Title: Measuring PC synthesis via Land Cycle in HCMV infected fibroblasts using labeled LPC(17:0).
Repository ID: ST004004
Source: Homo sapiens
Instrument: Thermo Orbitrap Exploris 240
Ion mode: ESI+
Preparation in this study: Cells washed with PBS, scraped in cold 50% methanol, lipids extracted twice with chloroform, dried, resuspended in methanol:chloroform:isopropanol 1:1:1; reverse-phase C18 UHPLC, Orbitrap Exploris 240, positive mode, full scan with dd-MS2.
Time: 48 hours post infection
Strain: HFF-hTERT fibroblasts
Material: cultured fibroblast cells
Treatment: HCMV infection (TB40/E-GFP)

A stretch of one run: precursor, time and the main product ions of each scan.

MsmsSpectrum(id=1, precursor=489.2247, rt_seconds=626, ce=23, mz=[55.9220, 97.9245, 138.9884, 228.9661, 377.1872, 400.9844, 433.2497, 489.2251], intensity=[0.01, 0.01, 0.01, 0.01, 0.02, 0.01, 0.02, 1.00])

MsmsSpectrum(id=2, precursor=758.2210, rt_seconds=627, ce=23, mz=[184.0734, 221.0847, 239.0952, 281.0508, 299.0616, 355.0705, 359.0286, 415.0364, 429.0887, 503.1075], intensity=[0.54, 0.17, 0.18, 0.43, 1.00, 0.45, 0.34, 0.40, 0.54, 0.48])

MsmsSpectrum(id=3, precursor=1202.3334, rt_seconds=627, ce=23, mz=[221.0845, 239.0950, 281.0514, 295.1033, 299.0620, 355.0703, 356.0705, 359.0283, 429.0886, 430.0898], intensity=[0.46, 0.37, 0.29, 0.24, 0.69, 1.00, 0.42, 0.32, 0.64, 0.44])

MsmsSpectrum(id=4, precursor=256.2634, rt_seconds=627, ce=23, mz=[256.2632], intensity=[1.00])

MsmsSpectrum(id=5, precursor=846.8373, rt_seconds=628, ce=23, mz=[282.2791, 310.3099, 562.5663, 563.5480, 580.5770, 590.5974, 591.5840, 608.6080, 828.8264, 846.8361], intensity=[0.04, 0.03, 0.54, 0.03, 0.30, 1.00, 0.07, 0.58, 0.45, 0.18])

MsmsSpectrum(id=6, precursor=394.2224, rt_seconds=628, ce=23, mz=[53.9381, 81.1120, 82.9632, 116.0073, 137.1601, 158.8455, 159.8677, 212.9183, 215.1232, 228.9672], intensity=[0.55, 0.48, 0.50, 0.49, 0.50, 0.47, 0.50, 0.50, 0.49, 1.00])

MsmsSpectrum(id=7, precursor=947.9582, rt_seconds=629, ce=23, mz=[102.1277, 185.9716, 211.1914, 562.5660, 580.5770, 590.5968, 591.5986, 608.6078, 828.8263, 846.8369], intensity=[0.20, 0.06, 0.05, 0.49, 0.16, 1.00, 0.06, 0.29, 0.52, 0.71])

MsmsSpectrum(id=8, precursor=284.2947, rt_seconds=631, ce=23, mz=[284.2946], intensity=[1.00])

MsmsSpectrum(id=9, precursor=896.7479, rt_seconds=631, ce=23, mz=[102.1277, 115.0068, 184.0732, 202.0894, 207.1993, 276.7731, 434.6654, 477.2064, 599.5034, 896.7441], intensity=[1.00, 0.08, 0.15, 0.15, 0.09, 0.08, 0.11, 0.09, 0.45, 0.38])

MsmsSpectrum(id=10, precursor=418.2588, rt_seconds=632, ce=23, mz=[210.0298, 334.1908, 341.7737, 356.0044], intensity=[0.89, 0.94, 0.83, 1.00])

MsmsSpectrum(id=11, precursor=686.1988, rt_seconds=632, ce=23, mz=[202.0777, 239.0945, 355.0703, 357.0680, 359.0284, 361.0269, 429.0881, 430.0872, 431.0862, 686.2026], intensity=[0.46, 0.15, 0.29, 0.36, 0.24, 0.22, 0.38, 0.42, 1.00, 0.21])

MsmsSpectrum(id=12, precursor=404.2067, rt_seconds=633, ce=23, mz=[58.9186, 75.9328, 109.1350, 110.9249, 144.0303, 202.0780, 278.1107, 332.3029, 404.2054], intensity=[0.14, 0.14, 0.17, 0.14, 0.14, 1.00, 0.15, 0.16, 0.19])
